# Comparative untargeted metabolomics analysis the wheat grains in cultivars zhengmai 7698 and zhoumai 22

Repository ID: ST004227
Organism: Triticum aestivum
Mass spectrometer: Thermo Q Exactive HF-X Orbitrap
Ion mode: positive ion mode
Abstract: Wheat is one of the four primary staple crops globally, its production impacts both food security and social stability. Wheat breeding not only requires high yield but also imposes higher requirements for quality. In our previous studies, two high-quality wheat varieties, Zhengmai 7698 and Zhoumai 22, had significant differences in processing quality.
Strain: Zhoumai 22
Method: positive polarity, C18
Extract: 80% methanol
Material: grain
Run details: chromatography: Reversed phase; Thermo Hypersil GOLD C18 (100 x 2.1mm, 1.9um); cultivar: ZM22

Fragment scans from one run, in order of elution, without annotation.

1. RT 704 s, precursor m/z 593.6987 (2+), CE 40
peakList = [(84.960, 207), (86.097, 310), (95.086, 107), (158.928, 374), (180.957, 122), (186.923, 237), (204.933, 136), (213.348, 204), (214.918, 497), (232.928, 1000), (250.939, 443), (310.310, 290), (310.915, 184), (362.886, 164), (380.897, 119), (478.330, 116), (502.329, 148), (575.503, 405), (576.507, 115), (593.698, 389), (611.894, 717), (972.482, 130)]

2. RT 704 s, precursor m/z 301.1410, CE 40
peakList = [(56.965, 28), (84.960, 152), (88.953, 12), (158.928, 36), (163.027, 12), (180.894, 27), (194.906, 13), (198.905, 27), (214.084, 112), (214.110, 35), (216.914, 13), (222.900, 30), (227.054, 12), (228.914, 13), (232.928, 15), (240.911, 36), (245.079, 14), (254.895, 32), (272.905, 30), (273.027, 30), (291.040, 20), (301.141, 1000)]

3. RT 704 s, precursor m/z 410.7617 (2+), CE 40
peakList = [(84.960, 130), (86.097, 415), (97.065, 155), (109.065, 129), (125.000, 127), (158.928, 127), (163.016, 135), (214.234, 136), (232.928, 258), (234.929, 110), (250.939, 103), (319.194, 1000), (320.198, 153), (321.210, 119), (337.205, 633), (339.220, 175), (364.885, 142), (387.190, 181), (387.693, 100), (502.329, 636), (503.333, 137), (504.345, 203)]

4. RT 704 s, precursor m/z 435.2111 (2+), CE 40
peakList = [(84.960, 155), (98.976, 165), (110.976, 150), (136.931, 103), (154.943, 93), (158.927, 125), (214.917, 88), (216.186, 142), (226.604, 224), (232.929, 200), (235.608, 108), (256.904, 91), (319.194, 104), (396.734, 1000), (397.236, 274), (405.740, 179), (411.707, 252), (412.209, 697), (412.710, 290), (413.214, 99), (419.737, 629), (420.240, 162)]

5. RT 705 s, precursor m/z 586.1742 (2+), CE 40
peakList = [(84.960, 348), (86.097, 225), (158.928, 277), (186.923, 193), (210.899, 142), (214.054, 661), (214.917, 321), (220.884, 181), (232.928, 687), (238.894, 398), (250.939, 302), (256.904, 304), (306.278, 259), (319.194, 323), (337.205, 204), (443.161, 157), (474.132, 144), (540.167, 169), (563.171, 1000), (563.673, 352), (575.503, 148), (595.917, 181)]

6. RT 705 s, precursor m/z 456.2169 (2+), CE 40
peakList = [(81.034, 67), (84.960, 69), (109.028, 68), (136.931, 161), (154.942, 176), (172.952, 84), (232.928, 74), (295.194, 79), (298.982, 89), (300.084, 182), (300.957, 74), (309.089, 251), (313.204, 177), (316.096, 79), (316.994, 80), (319.194, 221), (337.204, 139), (425.152, 220), (427.183, 77), (443.162, 285), (456.217, 1000), (473.128, 108)]

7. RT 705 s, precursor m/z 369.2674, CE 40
peakList = [(56.966, 227), (71.952, 45), (84.960, 209), (97.028, 32), (158.928, 118), (176.939, 31), (186.923, 42), (204.934, 39), (214.919, 79), (214.966, 45), (232.928, 174), (250.939, 84), (313.204, 34), (317.177, 37), (319.193, 37), (335.164, 59), (337.177, 110), (337.241, 313), (341.250, 37), (355.195, 106), (355.252, 1000), (356.256, 106)]

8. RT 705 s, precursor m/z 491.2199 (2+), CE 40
peakList = [(81.070, 74), (136.931, 90), (154.942, 70), (158.928, 95), (186.923, 89), (192.889, 75), (210.899, 71), (214.918, 197), (232.928, 233), (298.984, 71), (300.084, 102), (309.089, 155), (319.194, 230), (337.205, 132), (337.273, 60), (362.886, 122), (400.946, 114), (468.217, 1000), (468.718, 416), (473.130, 106), (599.160, 66), (599.503, 78)]

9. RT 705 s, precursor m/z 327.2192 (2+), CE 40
peakList = [(56.966, 142), (67.056, 42), (81.072, 50), (84.961, 70), (95.086, 43), (131.002, 38), (149.012, 44), (158.928, 50), (196.112, 76), (197.119, 62), (214.917, 49), (215.849, 49), (232.928, 106), (250.938, 45), (295.194, 214), (313.205, 1000), (314.208, 95), (317.179, 168), (319.195, 97), (327.223, 163), (331.215, 316), (337.204, 53)]

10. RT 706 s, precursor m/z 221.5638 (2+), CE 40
peakList = [(56.966, 61), (58.066, 360), (70.981, 77), (84.960, 555), (90.977, 344), (96.081, 73), (114.918, 193), (132.929, 574), (138.091, 125), (150.939, 60), (160.923, 824), (161.012, 60), (174.900, 93), (178.934, 410), (179.024, 52), (188.918, 459), (192.911, 88), (196.945, 108), (206.929, 1000), (213.838, 182), (224.939, 603), (238.954, 63)]

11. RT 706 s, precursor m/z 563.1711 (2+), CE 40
peakList = [(84.960, 337), (158.928, 288), (186.923, 149), (213.376, 167), (213.417, 142), (214.918, 323), (232.928, 640), (250.939, 197), (313.204, 136), (319.194, 368), (323.036, 193), (337.206, 300), (362.886, 140), (400.947, 165), (416.042, 142), (443.165, 135), (474.834, 154), (489.155, 152), (512.157, 211), (517.167, 169), (540.167, 287), (563.172, 1000)]

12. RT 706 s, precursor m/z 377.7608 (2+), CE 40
peakList = [(56.965, 79), (57.071, 25), (69.034, 23), (84.960, 32), (85.029, 27), (97.029, 52), (98.976, 83), (140.023, 28), (158.928, 51), (158.996, 64), (186.923, 29), (213.614, 69), (214.917, 47), (215.921, 29), (232.928, 65), (233.932, 42), (283.194, 86), (296.734, 21), (336.221, 49), (354.232, 44), (363.890, 24), (377.760, 1000)]

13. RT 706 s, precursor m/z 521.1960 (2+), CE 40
peakList = [(81.070, 50), (84.960, 63), (95.086, 45), (192.889, 43), (213.603, 45), (214.918, 45), (232.928, 71), (265.047, 44), (274.052, 82), (290.857, 44), (313.205, 61), (319.194, 172), (337.205, 103), (354.871, 41), (449.128, 52), (456.183, 58), (473.129, 46), (475.193, 67), (498.193, 356), (498.694, 136), (507.198, 1000), (507.700, 384)]

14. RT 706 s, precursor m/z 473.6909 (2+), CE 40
peakList = [(84.960, 237), (158.928, 177), (186.923, 155), (204.933, 89), (213.299, 155), (214.918, 207), (220.884, 101), (232.928, 387), (238.894, 169), (250.939, 155), (256.905, 139), (319.194, 106), (332.225, 75), (348.220, 75), (350.237, 217), (362.236, 561), (362.886, 133), (363.240, 86), (380.896, 82), (473.689, 1000), (585.144, 674), (586.148, 134)]

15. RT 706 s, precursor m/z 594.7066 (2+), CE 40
peakList = [(84.960, 208), (86.097, 300), (95.086, 89), (158.928, 372), (176.939, 94), (180.958, 83), (186.923, 264), (204.934, 147), (213.940, 215), (214.918, 485), (232.928, 1000), (250.939, 363), (292.906, 96), (310.916, 153), (362.886, 134), (380.897, 111), (576.507, 183), (577.517, 240), (594.704, 301), (611.894, 622), (612.895, 98), (974.485, 91)]

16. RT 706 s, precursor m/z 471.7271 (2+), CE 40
peakList = [(67.055, 217), (81.070, 246), (86.097, 472), (95.086, 222), (214.321, 373), (232.928, 187), (252.887, 194), (270.896, 264), (313.205, 236), (319.194, 321), (326.887, 342), (337.205, 178), (385.961, 375), (427.184, 198), (441.126, 292), (448.229, 193), (448.727, 276), (449.209, 1000), (449.712, 158), (478.330, 179), (502.330, 531), (575.504, 368)]

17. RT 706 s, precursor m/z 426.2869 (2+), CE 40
peakList = [(71.074, 99), (84.960, 155), (86.097, 561), (125.000, 212), (158.928, 175), (163.015, 250), (186.923, 106), (214.918, 169), (232.928, 392), (250.939, 156), (319.194, 1000), (320.198, 209), (337.205, 746), (338.208, 156), (339.221, 117), (349.240, 168), (351.219, 97), (366.862, 97), (367.252, 187), (502.329, 143), (532.376, 754), (533.380, 244)]

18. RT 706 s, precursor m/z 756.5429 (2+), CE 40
peakList = [(104.107, 27), (109.992, 28), (125.000, 178), (136.931, 60), (154.943, 46), (163.016, 47), (172.953, 27), (184.073, 1000), (213.510, 105), (213.536, 162), (232.929, 29), (283.195, 113), (300.946, 38), (336.221, 111), (354.231, 187), (396.243, 96), (444.221, 42), (469.298, 34), (478.326, 67), (502.328, 99), (628.428, 28), (756.542, 703)]

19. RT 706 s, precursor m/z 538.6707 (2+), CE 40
peakList = [(84.960, 168), (158.928, 353), (176.938, 91), (186.923, 367), (204.933, 205), (213.519, 96), (214.918, 531), (232.928, 1000), (238.894, 175), (250.939, 394), (256.904, 153), (350.237, 90), (362.237, 98), (362.886, 183), (380.896, 114), (473.127, 92), (474.833, 405), (492.194, 909), (492.844, 299), (493.197, 132), (585.145, 965), (586.146, 185)]

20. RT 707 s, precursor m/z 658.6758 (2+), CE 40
peakList = [(158.928, 323), (180.958, 123), (186.924, 179), (214.918, 574), (232.928, 1000), (250.938, 293), (300.957, 236), (319.194, 113), (320.198, 104), (337.205, 110), (339.219, 96), (362.886, 260), (380.897, 181), (474.832, 323), (478.327, 115), (492.844, 258), (502.326, 103), (575.506, 199), (658.676, 104), (741.853, 342), (842.520, 222), (972.483, 114)]

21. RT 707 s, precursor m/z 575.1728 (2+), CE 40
peakList = [(81.070, 990), (83.086, 279), (84.960, 325), (85.102, 223), (95.086, 1000), (109.102, 445), (123.117, 227), (158.928, 237), (186.923, 224), (214.918, 438), (232.928, 764), (250.938, 258), (319.195, 818), (337.205, 569), (449.153, 247), (474.832, 277), (480.149, 269), (492.843, 236), (524.156, 355), (552.168, 397), (561.177, 238), (575.174, 932)]

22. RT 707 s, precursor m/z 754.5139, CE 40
peakList = [(56.966, 322), (113.958, 221), (232.928, 420), (283.194, 469), (300.929, 229), (300.976, 810), (336.222, 607), (354.231, 645), (396.242, 1000), (403.490, 223), (479.223, 223), (644.903, 227)]

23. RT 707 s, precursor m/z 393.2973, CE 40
peakList = [(56.966, 78), (84.960, 381), (97.029, 40), (98.976, 61), (158.928, 502), (176.938, 188), (186.923, 191), (204.933, 167), (214.918, 223), (222.944, 44), (232.928, 1000), (233.931, 37), (246.944, 111), (250.939, 421), (264.955, 40), (283.195, 45), (319.194, 34), (362.886, 52), (366.267, 68), (377.760, 820), (378.262, 217), (393.297, 577)]

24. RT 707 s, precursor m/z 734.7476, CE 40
peakList = [(84.960, 184), (86.097, 75), (125.000, 96), (136.931, 94), (154.942, 123), (158.928, 275), (184.073, 644), (186.923, 264), (204.933, 97), (213.266, 197), (214.918, 551), (232.928, 1000), (250.938, 364), (300.970, 243), (344.874, 62), (362.885, 129), (380.894, 101), (455.188, 104), (473.198, 207), (474.831, 306), (492.845, 130), (604.788, 124)]

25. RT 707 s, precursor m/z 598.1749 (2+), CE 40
peakList = [(84.960, 346), (93.070, 183), (95.086, 208), (158.928, 404), (186.922, 297), (204.933, 165), (214.918, 563), (216.047, 139), (216.071, 486), (232.928, 1000), (250.938, 387), (319.194, 613), (323.035, 160), (337.205, 340), (362.884, 208), (474.834, 226), (480.149, 316), (524.157, 139), (552.167, 176), (561.170, 240), (575.173, 640), (575.674, 322)]

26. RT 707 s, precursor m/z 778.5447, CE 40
peakList = [(56.966, 57), (86.097, 207), (118.921, 92), (125.000, 66), (136.931, 828), (154.942, 818), (172.952, 425), (184.073, 175), (192.957, 203), (210.968, 521), (228.979, 324), (306.280, 53), (319.194, 366), (337.205, 225), (399.160, 76), (424.193, 61), (442.204, 86), (455.186, 516), (473.197, 1000), (474.200, 80), (478.330, 60), (487.214, 82)]

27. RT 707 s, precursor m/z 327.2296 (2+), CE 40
peakList = [(56.966, 186), (67.055, 49), (81.070, 49), (84.960, 85), (93.070, 35), (95.086, 53), (131.002, 35), (149.012, 51), (158.928, 44), (196.112, 79), (197.119, 69), (214.918, 44), (232.928, 115), (248.900, 44), (250.938, 55), (295.194, 237), (313.205, 1000), (314.209, 100), (317.179, 155), (319.194, 108), (331.215, 320), (337.204, 62)]

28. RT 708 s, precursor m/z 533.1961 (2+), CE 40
peakList = [(84.960, 68), (214.918, 41), (217.731, 45), (232.928, 72), (238.894, 52), (265.047, 54), (274.052, 109), (283.057, 53), (286.051, 49), (319.194, 293), (320.197, 42), (337.205, 199), (388.083, 45), (455.119, 50), (459.177, 69), (468.183, 54), (473.124, 118), (487.191, 118), (510.193, 1000), (510.695, 399), (519.198, 254), (519.699, 110)]

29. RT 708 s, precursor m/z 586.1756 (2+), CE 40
peakList = [(84.960, 424), (86.097, 213), (158.928, 385), (180.958, 171), (186.923, 231), (213.714, 992), (214.918, 356), (220.884, 214), (232.928, 746), (238.894, 423), (250.939, 327), (256.904, 345), (300.955, 264), (306.278, 147), (313.205, 200), (319.194, 407), (337.203, 254), (443.161, 224), (540.162, 221), (563.172, 1000), (563.671, 491), (595.914, 185)]

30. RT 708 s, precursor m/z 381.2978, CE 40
peakList = [(56.965, 73), (84.960, 558), (88.953, 183), (158.928, 473), (162.921, 602), (176.938, 138), (180.931, 156), (186.923, 183), (190.916, 170), (204.934, 183), (208.927, 173), (214.918, 183), (218.911, 227), (232.928, 677), (236.921, 1000), (250.938, 379), (254.932, 424), (300.962, 94), (349.240, 84), (366.878, 201), (367.251, 103), (381.299, 487)]

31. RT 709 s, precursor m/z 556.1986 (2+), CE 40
peakList = [(81.070, 141), (84.960, 267), (86.097, 102), (95.086, 103), (158.928, 394), (186.923, 287), (204.933, 154), (214.918, 573), (215.835, 317), (232.928, 1000), (250.939, 390), (319.194, 299), (337.204, 155), (362.885, 234), (380.896, 146), (474.835, 219), (481.937, 108), (492.845, 160), (510.194, 607), (510.694, 306), (519.200, 174), (537.507, 341)]

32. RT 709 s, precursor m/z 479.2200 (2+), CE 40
peakList = [(81.070, 44), (86.097, 163), (95.086, 46), (125.000, 56), (136.931, 77), (154.942, 66), (163.016, 69), (192.889, 76), (210.900, 58), (213.997, 69), (298.983, 55), (300.084, 83), (309.089, 123), (313.205, 54), (319.194, 107), (337.205, 55), (400.948, 73), (456.217, 1000), (456.719, 389), (457.220, 63), (473.128, 70), (575.502, 48)]

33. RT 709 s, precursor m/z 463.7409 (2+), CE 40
peakList = [(67.055, 191), (81.070, 222), (86.097, 826), (95.086, 214), (125.000, 260), (163.016, 276), (236.915, 271), (292.905, 276), (309.623, 293), (310.915, 581), (313.205, 257), (319.195, 180), (328.927, 225), (351.978, 214), (369.989, 340), (425.152, 916), (440.739, 372), (443.163, 964), (449.151, 225), (463.741, 1000), (502.329, 777), (575.504, 299)]

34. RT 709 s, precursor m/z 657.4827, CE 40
peakList = [(56.966, 162), (99.029, 103), (199.894, 118), (210.226, 106), (214.917, 114), (232.929, 385), (250.939, 164), (300.969, 1000), (319.195, 312), (321.210, 198), (337.205, 245), (339.221, 313)]

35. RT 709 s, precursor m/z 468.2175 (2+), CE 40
peakList = [(81.070, 101), (84.960, 110), (136.931, 193), (154.942, 212), (213.972, 95), (214.918, 119), (232.928, 206), (298.984, 139), (300.083, 235), (309.090, 385), (309.591, 95), (316.098, 109), (316.993, 123), (319.194, 482), (320.199, 102), (337.102, 116), (337.205, 366), (337.273, 205), (387.190, 106), (468.217, 1000), (473.129, 212), (599.161, 149)]

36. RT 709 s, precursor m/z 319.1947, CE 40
peakList = [(56.966, 231), (71.953, 64), (84.960, 122), (97.968, 41), (110.976, 81), (114.918, 25), (128.986, 47), (132.929, 74), (143.001, 20), (158.928, 40), (160.923, 138), (171.033, 18), (178.934, 54), (188.918, 77), (206.929, 186), (220.945, 18), (224.939, 130), (232.928, 32), (239.095, 20), (260.114, 27), (300.963, 18), (319.194, 1000)]

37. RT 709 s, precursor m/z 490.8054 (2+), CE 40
peakList = [(84.960, 67), (136.931, 82), (154.942, 66), (158.928, 114), (186.923, 114), (192.889, 86), (214.918, 190), (232.928, 327), (250.939, 97), (298.984, 74), (300.084, 110), (309.089, 170), (319.194, 228), (337.205, 124), (362.886, 162), (380.897, 89), (400.947, 109), (467.210, 85), (468.217, 1000), (468.719, 244), (473.128, 104), (599.504, 69)]

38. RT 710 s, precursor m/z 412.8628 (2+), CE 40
peakList = [(84.960, 484), (86.097, 847), (97.065, 377), (109.065, 361), (158.928, 449), (214.918, 461), (215.565, 526), (218.911, 336), (232.928, 997), (236.921, 810), (250.938, 378), (254.933, 334), (282.905, 1000), (319.194, 707), (320.198, 377), (321.210, 658), (337.205, 563), (339.220, 870), (366.879, 723), (384.891, 357), (504.343, 696), (505.347, 388)]

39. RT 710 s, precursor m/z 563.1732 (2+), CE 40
peakList = [(84.960, 366), (158.927, 208), (186.923, 204), (213.389, 303), (213.428, 127), (214.918, 325), (232.928, 561), (250.939, 245), (256.906, 105), (313.205, 182), (319.194, 454), (323.037, 120), (337.204, 271), (400.949, 173), (449.154, 110), (468.149, 119), (489.153, 173), (512.159, 174), (517.165, 200), (540.170, 305), (549.175, 176), (563.171, 1000)]

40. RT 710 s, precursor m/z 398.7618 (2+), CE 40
peakList = [(56.966, 157), (57.071, 42), (71.074, 86), (86.097, 483), (125.000, 169), (163.016, 183), (184.073, 65), (214.377, 72), (232.929, 37), (295.195, 45), (313.204, 129), (319.194, 1000), (320.198, 172), (321.210, 185), (337.205, 588), (338.207, 106), (339.221, 204), (351.221, 46), (419.255, 64), (478.329, 875), (479.333, 160), (502.328, 40)]

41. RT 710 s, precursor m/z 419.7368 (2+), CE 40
peakList = [(81.070, 49), (84.960, 90), (98.976, 183), (110.976, 126), (128.986, 65), (158.928, 59), (163.015, 91), (215.471, 121), (215.498, 84), (217.599, 61), (218.607, 52), (226.604, 162), (232.604, 47), (232.929, 89), (235.609, 99), (283.194, 91), (295.194, 77), (396.734, 1000), (397.235, 454), (397.734, 78), (405.740, 151), (419.735, 254)]

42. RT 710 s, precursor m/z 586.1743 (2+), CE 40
peakList = [(84.960, 488), (86.097, 257), (158.928, 375), (180.958, 166), (186.924, 395), (204.934, 201), (206.929, 152), (214.917, 547), (220.884, 205), (232.928, 945), (238.894, 339), (250.939, 387), (256.904, 257), (300.955, 508), (306.281, 185), (319.194, 215), (337.204, 280), (443.163, 222), (449.150, 151), (563.174, 1000), (563.671, 346), (595.921, 240)]

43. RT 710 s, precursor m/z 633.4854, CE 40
peakList = [(84.960, 297), (112.950, 336), (132.035, 291), (158.928, 432), (214.917, 355), (232.928, 701), (300.963, 1000), (313.205, 267), (323.689, 249), (339.223, 305), (399.173, 251)]

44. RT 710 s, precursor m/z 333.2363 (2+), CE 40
peakList = [(56.966, 177), (57.071, 219), (81.070, 143), (84.960, 471), (158.928, 350), (186.924, 189), (204.933, 222), (214.918, 130), (215.458, 226), (232.928, 421), (241.111, 211), (250.939, 201), (273.030, 119), (276.862, 117), (278.880, 142), (294.874, 146), (295.110, 140), (306.874, 194), (313.204, 120), (322.869, 179), (333.237, 1000), (353.199, 186)]

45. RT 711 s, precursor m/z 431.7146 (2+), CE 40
peakList = [(84.960, 131), (136.931, 142), (154.942, 107), (172.952, 58), (192.889, 47), (192.958, 46), (210.968, 94), (306.279, 72), (319.194, 199), (337.204, 119), (350.237, 99), (362.237, 128), (408.712, 1000), (409.213, 414), (409.719, 237), (417.718, 60), (422.709, 119), (424.193, 138), (431.714, 410), (442.203, 72), (455.187, 64), (473.198, 119)]

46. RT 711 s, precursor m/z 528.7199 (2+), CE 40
peakList = [(81.070, 140), (84.960, 275), (86.097, 247), (95.086, 108), (158.928, 388), (186.923, 246), (204.933, 136), (213.557, 174), (214.918, 397), (232.928, 1000), (250.939, 399), (310.915, 194), (319.196, 104), (481.936, 612), (482.813, 103), (502.328, 126), (506.179, 263), (514.330, 109), (528.721, 235), (575.503, 332), (576.506, 125), (842.523, 178)]

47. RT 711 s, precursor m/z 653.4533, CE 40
peakList = [(82.093, 268), (158.927, 266), (164.996, 276), (186.924, 330), (214.918, 498), (232.929, 671), (239.042, 302), (250.939, 302), (300.963, 1000), (305.796, 276), (332.894, 307)]

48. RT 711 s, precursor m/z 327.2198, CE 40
peakList = [(56.966, 274), (67.055, 33), (71.952, 38), (81.070, 42), (84.960, 213), (132.903, 38), (158.928, 61), (174.901, 38), (192.912, 38), (197.120, 40), (232.928, 130), (248.900, 58), (250.939, 53), (267.929, 39), (295.195, 175), (298.881, 35), (312.898, 39), (313.205, 1000), (314.209, 112), (317.179, 70), (319.196, 61), (327.223, 81)]

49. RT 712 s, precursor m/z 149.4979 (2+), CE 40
peakList = [(61.622, 28), (62.420, 60), (84.960, 1000), (94.539, 30), (102.970, 58), (106.759, 31), (129.634, 30), (142.965, 29), (214.099, 249), (214.125, 206)]

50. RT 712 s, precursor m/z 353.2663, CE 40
peakList = [(56.966, 219), (71.953, 44), (84.960, 106), (110.976, 40), (128.986, 23), (158.928, 41), (186.924, 23), (204.934, 31), (232.928, 49), (250.939, 26), (300.954, 22), (321.210, 603), (322.214, 74), (339.220, 1000), (340.224, 120)]

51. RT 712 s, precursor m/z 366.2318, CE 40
peakList = [(56.966, 75), (84.960, 767), (158.928, 355), (176.894, 52), (176.938, 80), (186.923, 127), (204.933, 103), (206.928, 43), (214.917, 154), (222.899, 89), (232.928, 556), (240.910, 81), (246.944, 50), (250.939, 253), (300.971, 51), (318.211, 88), (320.226, 208), (336.221, 159), (338.237, 912), (339.242, 95), (352.857, 130), (366.231, 1000)]

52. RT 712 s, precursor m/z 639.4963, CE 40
peakList = [(71.052, 22), (71.057, 17), (232.928, 12), (300.945, 18), (300.985, 19), (468.109, 10), (547.817, 9), (639.495, 1000)]

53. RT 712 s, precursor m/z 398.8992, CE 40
peakList = [(56.965, 219), (57.070, 56), (71.073, 119), (71.951, 55), (84.959, 65), (86.096, 543), (98.984, 41), (110.975, 63), (125.000, 198), (158.928, 43), (163.015, 208), (184.073, 80), (214.917, 45), (232.928, 78), (313.204, 150), (319.194, 1000), (320.197, 179), (321.210, 150), (337.204, 656), (338.206, 108), (339.220, 240), (351.219, 63)]

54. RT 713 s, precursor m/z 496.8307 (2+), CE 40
peakList = [(84.960, 234), (86.097, 97), (104.108, 133), (158.928, 326), (176.938, 88), (184.073, 194), (186.923, 280), (188.919, 75), (204.934, 132), (206.930, 73), (214.918, 499), (215.025, 218), (232.928, 1000), (250.939, 343), (352.857, 188), (362.886, 83), (370.868, 234), (457.221, 95), (464.803, 144), (473.688, 80), (482.816, 285), (500.824, 119)]

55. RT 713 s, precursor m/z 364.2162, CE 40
peakList = [(56.965, 187), (84.960, 811), (158.928, 388), (176.939, 118), (186.923, 133), (204.934, 141), (214.918, 122), (232.928, 438), (250.938, 199), (276.863, 172), (294.873, 187), (300.957, 199), (304.856, 122), (306.872, 179), (316.194, 97), (318.210, 616), (322.868, 255), (334.204, 110), (336.221, 1000), (336.885, 151), (337.221, 113), (364.216, 939)]

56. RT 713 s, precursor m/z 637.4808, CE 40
peakList = [(158.928, 49), (214.919, 28), (232.929, 53), (294.766, 24), (300.915, 23), (300.967, 66), (303.228, 24), (362.880, 26), (509.284, 26), (637.480, 1000)]

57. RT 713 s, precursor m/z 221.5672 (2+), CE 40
peakList = [(58.066, 1000), (74.061, 56), (84.960, 545), (90.977, 433), (96.081, 99), (114.918, 167), (132.929, 560), (138.092, 124), (148.076, 59), (160.076, 82), (160.923, 758), (161.013, 90), (174.900, 140), (178.934, 352), (188.918, 422), (189.008, 73), (192.911, 143), (196.945, 109), (206.929, 886), (207.018, 59), (215.565, 182), (224.939, 521)]

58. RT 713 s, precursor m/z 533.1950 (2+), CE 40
peakList = [(81.070, 68), (84.960, 140), (158.928, 99), (186.923, 119), (204.934, 67), (214.917, 130), (215.495, 187), (215.521, 86), (232.928, 256), (250.939, 68), (274.054, 112), (295.055, 66), (319.194, 262), (320.198, 63), (337.205, 205), (459.175, 107), (473.123, 124), (487.190, 102), (510.193, 1000), (510.695, 424), (519.199, 275), (519.698, 101)]

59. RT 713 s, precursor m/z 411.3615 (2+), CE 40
peakList = [(81.070, 141), (84.960, 268), (86.097, 489), (97.065, 293), (109.065, 332), (125.000, 157), (158.928, 229), (163.016, 148), (186.923, 215), (214.918, 164), (232.928, 478), (250.939, 186), (319.194, 1000), (320.199, 158), (321.211, 192), (337.205, 739), (338.208, 134), (339.221, 289), (411.363, 571), (502.329, 652), (503.332, 181), (504.344, 276)]

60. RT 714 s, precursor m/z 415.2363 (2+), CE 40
peakList = [(84.960, 167), (86.097, 332), (119.086, 487), (125.000, 116), (158.928, 130), (163.016, 145), (214.406, 157), (214.445, 119), (214.918, 103), (232.928, 399), (250.940, 145), (295.194, 332), (313.205, 1000), (314.208, 118), (319.194, 262), (321.209, 311), (331.216, 362), (337.205, 218), (339.220, 504), (369.231, 222), (415.236, 386), (478.329, 667)]

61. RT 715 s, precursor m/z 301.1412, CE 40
peakList = [(56.965, 34), (84.960, 217), (88.953, 28), (158.928, 40), (180.895, 54), (198.854, 36), (216.008, 73), (217.252, 57), (217.274, 68), (222.900, 71), (232.930, 50), (240.910, 65), (244.859, 33), (254.844, 42), (254.895, 31), (258.939, 29), (272.855, 82), (272.904, 54), (273.028, 66), (286.933, 75), (291.038, 49), (301.141, 1000)]

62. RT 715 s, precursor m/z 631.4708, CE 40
peakList = [(61.079, 105), (129.847, 127), (143.086, 103), (252.786, 109), (291.311, 135), (300.958, 1000), (337.202, 169), (611.033, 139)]

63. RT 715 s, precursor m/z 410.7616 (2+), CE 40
peakList = [(84.960, 168), (86.097, 432), (97.065, 211), (109.065, 225), (125.000, 127), (158.928, 199), (163.015, 144), (186.923, 151), (213.300, 621), (214.917, 151), (232.928, 429), (250.939, 169), (300.960, 166), (319.194, 1000), (320.198, 140), (337.205, 718), (338.208, 143), (339.220, 161), (364.883, 118), (387.190, 199), (502.328, 614), (503.336, 162)]
